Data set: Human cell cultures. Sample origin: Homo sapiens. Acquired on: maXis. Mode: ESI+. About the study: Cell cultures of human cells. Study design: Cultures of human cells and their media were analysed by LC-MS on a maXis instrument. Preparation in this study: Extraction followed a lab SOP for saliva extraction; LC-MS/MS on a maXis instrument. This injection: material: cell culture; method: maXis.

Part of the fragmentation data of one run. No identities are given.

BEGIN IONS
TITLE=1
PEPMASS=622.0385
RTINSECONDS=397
212.9206 9
229.9192 13
245.9433 10
247.9336 11
250.9258 10
254.9279 9
267.9438 17
269.9343 25
274.9324 18
289.9412 21
290.9212 14
329.9564 8
331.9557 25
352.9623 11
371.9751 8
393.9697 30
413.9857 11
455.9841 14
475.9883 11
477.9903 13
540.0063 100
558.0099 24
END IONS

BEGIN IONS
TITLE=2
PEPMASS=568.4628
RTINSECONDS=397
104.1078 19
194.0868 10
284.1221 9
291.8939 13
328.8291 14
331.2864 15
366.7241 18
368.3629 21
368.7768 13
369.3507 14
377.2494 7
395.3876 8
409.9681 17
419.6980 10
420.1850 9
429.2644 9
497.7398 12
525.2205 9
541.6367 15
553.4153 12
566.4551 100
568.4599 43
END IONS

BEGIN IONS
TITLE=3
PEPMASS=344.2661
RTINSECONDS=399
137.1306 10
151.9718 7
158.0493 8
179.0392 10
184.0770 7
214.8850 3
215.9934 10
240.2758 7
255.2203 9
280.9298 8
285.1183 2
298.2638 7
306.2942 13
321.8662 11
325.2030 7
327.2438 14
344.2644 100
END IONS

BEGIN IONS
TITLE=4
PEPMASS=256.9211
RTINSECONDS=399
99.0497 23
136.1376 7
174.0742 12
189.1102 15
194.8679 12
195.9753 24
204.8681 9
217.8777 23
233.9024 100
238.2294 22
251.9112 36
252.9130 24
255.2307 19
END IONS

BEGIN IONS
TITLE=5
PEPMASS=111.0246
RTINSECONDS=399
79.0006 100
88.0062 82
89.0279 75
98.0100 75
101.0106 70
108.8530 30
END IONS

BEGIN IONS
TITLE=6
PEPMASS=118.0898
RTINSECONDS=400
116.0365 15
118.0865 100
END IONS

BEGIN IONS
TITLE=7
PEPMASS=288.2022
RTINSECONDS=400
91.0506 23
119.0864 100
135.0819 60
217.8882 15
222.8757 17
224.8653 14
232.8685 12
245.8872 17
263.8957 17
264.8924 18
264.9776 8
265.9203 10
266.9907 17
283.8884 12
END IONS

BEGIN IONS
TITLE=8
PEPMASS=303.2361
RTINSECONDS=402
105.0679 100
121.0997 59
135.0838 54
135.1124 38
151.1335 43
151.1624 80
161.1356 47
175.1510 41
176.1771 40
181.1180 45
189.1680 40
192.1395 34
221.1446 48
223.0642 58
233.1422 59
243.2114 48
257.1898 36
261.8847 42
263.1084 39
275.1978 48
280.8861 54
285.2275 38
END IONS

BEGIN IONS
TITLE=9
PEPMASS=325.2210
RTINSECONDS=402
155.1338 34
168.0461 100
177.0936 73
199.8481 80
233.9016 93
242.8778 76
263.1334 25
267.1575 24
278.0152 87
283.1341 38
286.0227 67
END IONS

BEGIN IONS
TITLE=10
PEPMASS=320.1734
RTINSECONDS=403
104.1052 82
181.0262 43
184.0811 41
195.0658 35
213.9255 48
213.9929 34
224.0001 36
236.9978 38
239.9930 95
240.1009 99
254.9569 37
256.0180 41
258.0002 75
258.9999 52
259.0315 36
272.9880 64
274.0415 50
277.0254 37
284.0269 36
309.6647 63
314.0298 100
316.0275 94
END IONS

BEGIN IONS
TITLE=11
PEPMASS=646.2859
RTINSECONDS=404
105.1076 40
226.0113 45
287.9424 34
289.9892 36
305.9801 100
311.2384 30
318.0820 30
334.8249 32
335.2275 29
346.0103 25
350.8479 28
393.4278 39
429.7303 28
439.8809 25
485.2550 30
506.3553 30
507.3606 28
509.0881 29
524.3691 57
544.3417 32
581.3853 26
644.2705 45
END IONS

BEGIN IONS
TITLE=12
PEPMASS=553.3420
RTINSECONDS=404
104.1081 21
168.0791 12
184.0743 100
185.0751 21
224.0052 9
239.9904 11
241.9997 10
258.0086 20
275.9997 13
314.0305 15
316.0333 12
357.2348 11
371.1086 10
506.3882 10
524.2411 21
524.3737 31
525.3808 11
526.2707 18
527.2872 9
550.3802 14
551.3505 10
551.8317 9
END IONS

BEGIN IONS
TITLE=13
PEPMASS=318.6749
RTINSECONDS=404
127.9692 14
151.9103 15
156.0207 22
157.8588 22
186.0375 18
193.1822 20
226.0786 14
240.0991 77
254.9573 21
256.0288 31
258.0111 24
267.2687 33
271.8831 23
272.9851 23
290.1576 26
296.1249 19
307.1684 35
307.6666 28
308.6635 100
308.9544 24
309.1548 16
314.0302 26
END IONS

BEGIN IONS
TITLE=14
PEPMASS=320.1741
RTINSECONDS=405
104.1156 19
125.0638 23
151.9044 19
184.0681 23
202.0963 19
239.9914 20
240.1121 19
251.9566 26
254.9309 22
256.0237 37
258.0050 33
267.2648 100
272.0151 21
287.0235 23
296.1181 22
298.1513 32
303.1181 26
307.1783 30
309.1687 94
314.0352 43
316.0211 24
318.2930 21
END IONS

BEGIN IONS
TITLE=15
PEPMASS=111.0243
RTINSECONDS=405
97.0095 59
98.9359 26
104.1336 42
109.0197 100
111.0244 63
END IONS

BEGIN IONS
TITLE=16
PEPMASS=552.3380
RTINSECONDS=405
104.1064 23
184.0760 100
185.0822 16
220.0439 16
249.1566 16
282.0167 24
300.0133 31
341.1328 17
360.8704 19
405.1830 16
454.9177 17
493.2026 17
497.1649 18
503.7129 17
506.3549 53
521.2492 17
524.2975 20
524.3735 31
534.1470 17
537.0104 19
538.0110 17
550.3926 40
END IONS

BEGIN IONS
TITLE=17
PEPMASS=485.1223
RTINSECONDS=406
169.1015 13
173.1350 12
267.0389 15
267.9399 12
298.2831 13
301.0638 19
301.8025 14
339.7273 10
348.2225 10
351.1867 5
359.0628 11
427.1172 6
432.7543 18
443.2459 10
468.3758 12
482.3933 14
482.4287 11
483.3002 8
485.1194 100
END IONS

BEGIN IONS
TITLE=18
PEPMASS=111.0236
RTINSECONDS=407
85.9367 43
86.9348 28
88.0056 47
89.0030 48
97.0091 53
98.0100 56
100.0147 100
100.1247 40
103.9429 7
106.0188 67
END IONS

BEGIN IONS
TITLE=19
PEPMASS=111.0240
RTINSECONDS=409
89.0068 38
97.0120 41
99.0150 33
100.0141 100
101.0102 35
106.0139 35
END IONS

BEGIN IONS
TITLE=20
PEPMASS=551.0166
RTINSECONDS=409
95.0126 43
181.0848 38
184.0757 46
225.0912 47
258.1104 68
273.9502 82
294.1617 37
336.9742 46
361.8611 54
437.6978 49
460.4107 41
503.0087 28
507.3247 46
507.6821 45
509.3034 31
516.2987 38
526.4915 50
527.0158 40
527.9883 28
529.0071 60
533.3858 31
537.0030 100
END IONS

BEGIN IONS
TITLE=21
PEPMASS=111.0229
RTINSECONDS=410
90.5183 17
99.5147 100
99.5511 4
99.5857 3
100.0185 22
100.6582 7
100.8881 4
102.2487 6
108.5197 72
END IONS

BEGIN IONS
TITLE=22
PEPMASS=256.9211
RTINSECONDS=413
115.9671 25
185.8675 17
194.0428 13
202.8652 20
210.9198 6
215.1858 22
215.8859 4
216.8828 13
219.2179 16
226.1017 14
230.8943 18
233.9018 100
234.9062 8
240.2273 16
251.9046 18
252.9060 13
255.1167 13
END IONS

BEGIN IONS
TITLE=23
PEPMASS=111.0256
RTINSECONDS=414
95.9130 8
100.0402 63
106.0167 100
109.0136 49
END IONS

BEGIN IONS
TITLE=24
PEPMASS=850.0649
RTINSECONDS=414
145.0598 14
175.9917 16
181.0977 19
194.0206 12
215.1087 19
219.1048 14
242.8129 15
356.7390 15
375.1776 14
392.2389 17
425.7097 13
505.7384 25
606.2823 13
639.5068 23
655.9503 24
691.0198 19
753.2122 22
807.9330 13
807.9899 100
808.9861 16
838.9645 27
839.0300 13
END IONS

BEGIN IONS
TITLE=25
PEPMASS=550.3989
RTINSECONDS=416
104.1083 100
119.0853 35
184.0753 74
258.1060 22
303.1071 31
351.2397 26
367.3147 17
372.0906 29
387.2203 26
402.9320 29
403.3245 28
419.3457 28
478.3187 21
527.9885 79
529.0082 17
536.9842 40
537.4952 33
538.4976 21
538.9919 22
547.4874 36
548.2619 19
548.4865 23
END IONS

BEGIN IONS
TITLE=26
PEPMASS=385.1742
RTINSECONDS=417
83.0841 33
140.9860 39
165.0217 74
180.9809 38
182.9946 40
189.0053 84
191.0042 56
203.0198 40
205.0224 33
211.0276 66
218.9871 41
221.0115 61
235.0320 45
239.0463 38
256.0798 37
259.0408 33
259.0952 38
276.0604 44
277.0501 44
315.0924 37
357.2328 35
385.1744 100
END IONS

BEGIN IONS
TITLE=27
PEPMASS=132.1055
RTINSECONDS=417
86.0999 100
87.1005 39
END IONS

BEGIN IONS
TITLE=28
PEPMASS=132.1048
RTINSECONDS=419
84.9503 10
87.0965 9
88.0033 9
91.0128 13
100.0118 2
101.0110 14
111.0232 21
112.0248 10
113.0609 9
116.9752 7
117.9614 4
132.1043 100
END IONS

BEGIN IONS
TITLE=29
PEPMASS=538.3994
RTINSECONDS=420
184.0701 100
200.1226 4
230.9226 10
253.8630 11
269.0019 12
411.9384 11
426.0679 16
428.7325 3
444.0753 13
494.9326 11
535.3856 9
535.7543 8
536.3382 2
536.4194 7
END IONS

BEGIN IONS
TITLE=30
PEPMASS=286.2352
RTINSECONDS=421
111.1175 19
119.0830 16
133.1041 22
136.0836 16
137.0945 17
145.1074 17
150.1024 26
157.1007 30
160.1358 17
161.1388 26
171.1256 21
174.1313 16
176.1585 18
185.1340 31
186.1400 16
189.1367 19
202.1635 18
214.1642 20
231.1724 19
255.2141 100
257.2255 15
261.9000 20
END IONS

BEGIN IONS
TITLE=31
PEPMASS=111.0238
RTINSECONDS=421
84.9514 55
96.0129 70
98.0076 85
100.0162 100
END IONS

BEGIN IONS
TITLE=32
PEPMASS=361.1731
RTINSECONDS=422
133.0002 33
151.0013 34
154.9936 34
162.9806 38
169.0167 33
169.1340 40
172.0307 36
179.0038 35
181.0485 51
184.9839 31
185.0097 42
190.9985 47
191.0448 33
211.0826 35
223.0251 69
227.0194 44
229.0403 44
232.0089 36
263.0171 32
263.0726 51
294.0793 35
361.1691 100
END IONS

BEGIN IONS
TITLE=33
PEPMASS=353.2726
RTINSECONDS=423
117.0715 10
147.0887 28
183.1695 24
217.0632 11
250.9020 12
255.0326 16
258.8687 14
309.1332 11
313.2830 25
328.8198 3
331.3011 100
332.3175 22
333.8280 8
351.1868 4
END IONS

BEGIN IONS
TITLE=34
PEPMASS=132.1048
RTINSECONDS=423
86.0987 23
86.8803 1
86.9392 4
89.0011 8
95.9469 4
97.0087 9
98.0099 6
110.0145 8
114.9623 5
115.9648 6
116.9787 5
126.9730 6
132.1036 100
END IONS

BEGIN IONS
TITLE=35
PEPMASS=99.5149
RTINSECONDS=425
81.0699 49
97.0045 6
98.0100 100
END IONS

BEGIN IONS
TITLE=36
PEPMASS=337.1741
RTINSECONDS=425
135.9710 52
165.0291 38
167.0159 44
179.0378 54
184.0737 49
185.0155 61
189.0038 100
199.0035 60
199.9664 38
205.0119 41
206.0585 37
209.0599 35
212.9996 30
227.0520 56
241.0595 34
243.0463 43
250.0337 38
267.0965 53
280.1266 35
283.1754 68
334.1367 37
335.2454 51
END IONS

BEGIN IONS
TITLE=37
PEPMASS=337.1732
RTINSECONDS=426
123.1188 54
149.0126 33
165.0235 69
174.9917 78
184.0724 62
187.0074 60
198.9994 48
211.0659 46
225.0465 49
226.0411 24
249.1059 77
268.0909 69
304.8898 100
320.0752 9
END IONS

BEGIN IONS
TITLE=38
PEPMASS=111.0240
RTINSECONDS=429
88.0083 55
89.0028 27
97.0105 34
97.0307 47
100.0129 100
109.0279 14
111.0243 37
END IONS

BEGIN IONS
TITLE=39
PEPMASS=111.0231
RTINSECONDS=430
97.0127 100
98.0129 82
100.0908 18
108.9878 19
109.1247 12
END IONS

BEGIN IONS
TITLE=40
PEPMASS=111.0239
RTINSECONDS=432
82.0653 8
88.0039 31
91.0737 20
92.9445 25
97.0103 24
99.0106 32
100.0124 100
101.8917 5
102.9325 23
END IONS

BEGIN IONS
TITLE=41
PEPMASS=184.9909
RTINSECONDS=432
85.1193 5
98.9634 22
114.9617 35
115.9666 19
116.9733 19
127.9648 19
132.9633 17
133.9621 20
139.9988 26
143.9784 20
148.9655 20
155.9969 30
161.9697 100
163.9690 25
179.9795 51
END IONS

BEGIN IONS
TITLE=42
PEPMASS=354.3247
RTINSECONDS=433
99.0637 13
184.1648 18
295.2790 13
331.3040 100
333.8240 22
352.8206 10
END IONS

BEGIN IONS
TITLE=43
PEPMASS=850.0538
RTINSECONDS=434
163.0193 27
184.0739 22
248.9123 20
257.0226 17
259.0195 27
295.1584 22
319.9300 32
339.9440 15
462.7345 27
525.8769 16
541.9674 19
543.9805 16
564.2009 17
565.3513 24
583.9675 20
693.9953 16
806.9667 23
808.0056 100
808.9985 38
809.0857 26
835.2017 20
850.0411 62
END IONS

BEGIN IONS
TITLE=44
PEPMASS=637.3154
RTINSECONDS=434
177.0692 6
205.0846 6
252.8657 4
264.0518 6
274.0862 5
296.1003 5
308.1530 4
337.0321 22
393.0971 6
415.2157 6
439.0262 6
489.0789 5
494.4914 4
497.7317 5
503.5909 6
525.1686 8
581.2313 17
581.4676 6
582.2509 9
595.4108 6
596.7140 6
637.3101 100
END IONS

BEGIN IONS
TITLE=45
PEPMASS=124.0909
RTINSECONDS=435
107.0863 25
124.0883 100
END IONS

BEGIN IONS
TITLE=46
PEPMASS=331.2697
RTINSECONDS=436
79.0606 39
93.0714 38
95.0866 37
105.0694 68
109.1024 50
123.0845 32
141.0769 34
149.1309 50
166.1633 33
175.1538 46
177.1336 53
177.1641 40
215.1412 43
235.1673 35
241.2033 34
247.1638 39
275.2053 48
285.2210 34
295.2465 68
313.2532 98
314.2876 33
329.2368 100
END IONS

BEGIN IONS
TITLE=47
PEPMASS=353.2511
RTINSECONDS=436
101.0406 5
112.9642 5
114.0410 6
161.0423 4
170.1924 5
184.0698 6
226.9057 2
251.1234 5
262.2487 5
273.0805 6
307.8116 6
307.8551 2
312.8203 5
313.2902 6
323.9630 2
331.2994 21
333.3011 8
351.1752 4
351.2484 5
353.2464 100
END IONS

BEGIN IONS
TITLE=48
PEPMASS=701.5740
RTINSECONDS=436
84.0846 5
96.0904 5
155.0732 3
157.0083 3
184.0749 100
185.0832 3
262.2569 5
283.1086 4
323.0613 6
357.0655 3
369.1892 3
371.1089 4
371.1750 3
384.8223 4
395.7306 5
433.2192 3
572.2647 4
600.3043 3
640.1890 4
643.5200 3
677.1725 3
687.3192 3
END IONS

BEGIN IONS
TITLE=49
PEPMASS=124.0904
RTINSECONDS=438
124.0335 13
124.0891 100
END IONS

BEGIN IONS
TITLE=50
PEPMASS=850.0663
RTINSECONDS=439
178.0625 21
217.1043 23
277.1461 26
306.2485 17
319.2377 27
328.9576 29
361.2724 28
387.1334 27
422.0096 22
453.9324 30
459.2313 25
477.3325 31
495.1846 30
497.3145 18
621.0338 27
635.0561 18
671.4492 18
675.9683 31
690.7839 21
770.9686 24
800.8690 19
808.0097 100
END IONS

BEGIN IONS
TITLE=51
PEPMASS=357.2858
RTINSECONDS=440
81.0703 26
86.0103 32
117.0746 34
131.0890 36
149.1366 30
165.0853 16
175.1483 22
189.1650 21
260.0883 22
270.2462 21
275.2909 14
283.2206 24
312.2435 25
314.2979 20
316.7669 18
322.3178 23
333.8242 36
334.8253 20
338.3433 19
339.2791 41
355.3339 35
357.2809 100
END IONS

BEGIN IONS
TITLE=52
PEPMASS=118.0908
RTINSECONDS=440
117.8898 21
117.9255 5
117.9584 12
118.0870 100
END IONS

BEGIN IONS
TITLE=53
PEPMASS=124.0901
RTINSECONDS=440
124.0380 10
124.0895 100
124.1138 2
END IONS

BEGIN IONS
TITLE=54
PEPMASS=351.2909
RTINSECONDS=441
147.1213 33
179.1483 31
184.0753 100
185.0707 35
186.0776 33
186.9149 8
207.1697 34
256.2708 27
262.2601 35
262.9876 4
266.7028 38
309.1281 18
309.2784 25
312.8001 5
331.3130 5
349.1765 34
END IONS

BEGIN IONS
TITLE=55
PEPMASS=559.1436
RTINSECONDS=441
185.0770 25
197.8457 19
212.1072 24
225.0646 19
258.8985 19
267.9801 17
283.0446 14
286.8831 15
300.9394 17
301.0477 18
303.0238 18
355.0724 42
370.3603 18
371.4169 14
373.0979 100
374.0934 36
375.1020 26
458.7215 17
515.1669 16
519.1506 15
533.2122 15
534.2496 21
END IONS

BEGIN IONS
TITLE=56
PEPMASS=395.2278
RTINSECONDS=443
155.0104 29
167.0383 23
170.9953 41
172.9919 42
187.0151 22
189.0066 20
191.0173 24
195.0663 29
199.0083 26
313.1699 22
331.1771 84
333.1721 32
349.1886 100
350.1957 25
351.1876 36
354.1902 29
367.1977 96
369.1934 34
372.2051 93
373.2101 29
374.2024 45
390.2383 25
END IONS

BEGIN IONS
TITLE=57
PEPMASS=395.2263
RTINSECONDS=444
133.0045 15
157.0121 23
159.0039 25
171.0547 15
173.0119 31
174.9834 20
175.0120 14
179.9969 16
187.0054 24
187.0203 17
203.0255 20
251.9017 16
315.1667 19
331.1772 35
332.1860 37
349.1858 50
367.1983 73
368.1953 23
369.1867 21
370.2038 22
372.2010 100
374.1966 46
END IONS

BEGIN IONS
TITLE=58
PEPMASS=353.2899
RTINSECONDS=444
95.0830 21
147.0863 16
184.0738 67
185.0858 11
202.0387 19
203.1845 19
221.1552 24
239.2316 15
262.2516 100
263.2462 20
291.1863 23
313.3081 19
331.3033 17
331.8321 21
332.1547 5
332.2186 21
334.8296 16
351.2424 20
353.2927 15
END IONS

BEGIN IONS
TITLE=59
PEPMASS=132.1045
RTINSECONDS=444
86.0962 100
86.2502 7
99.5136 45
108.5171 66
111.5230 36
114.9549 30
END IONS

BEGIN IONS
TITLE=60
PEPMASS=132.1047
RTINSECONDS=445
86.0967 42
98.9630 14
111.0202 67
112.9644 21
115.9642 29
117.9588 15
132.1048 100
END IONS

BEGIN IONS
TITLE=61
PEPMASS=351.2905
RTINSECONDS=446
97.1058 18
125.0034 23
132.9709 26
145.1088 32
184.0752 100
185.0819 27
205.1509 16
218.8650 13
230.1494 16
244.8507 29
262.2619 55
263.2646 22
265.1464 24
276.9026 20
331.3186 19
341.7967 6
342.0175 19
342.2637 14
349.1321 22
349.1954 28
END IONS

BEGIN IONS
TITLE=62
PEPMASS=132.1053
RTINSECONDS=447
86.0972 27
97.0119 22
111.0202 7
113.9690 16
114.9592 14
132.1047 100
END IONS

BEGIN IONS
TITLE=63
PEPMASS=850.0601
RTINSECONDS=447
99.0494 25
175.9870 14
184.0694 31
232.9233 19
413.1955 14
431.9497 14
433.2356 14
449.9902 17
451.9697 14
461.2306 15
556.6385 15
561.4641 18
563.9854 14
670.8563 12
676.9924 16
723.7411 12
766.8956 10
808.0071 100
809.0204 17
825.2646 11
832.5665 14
850.0626 17
END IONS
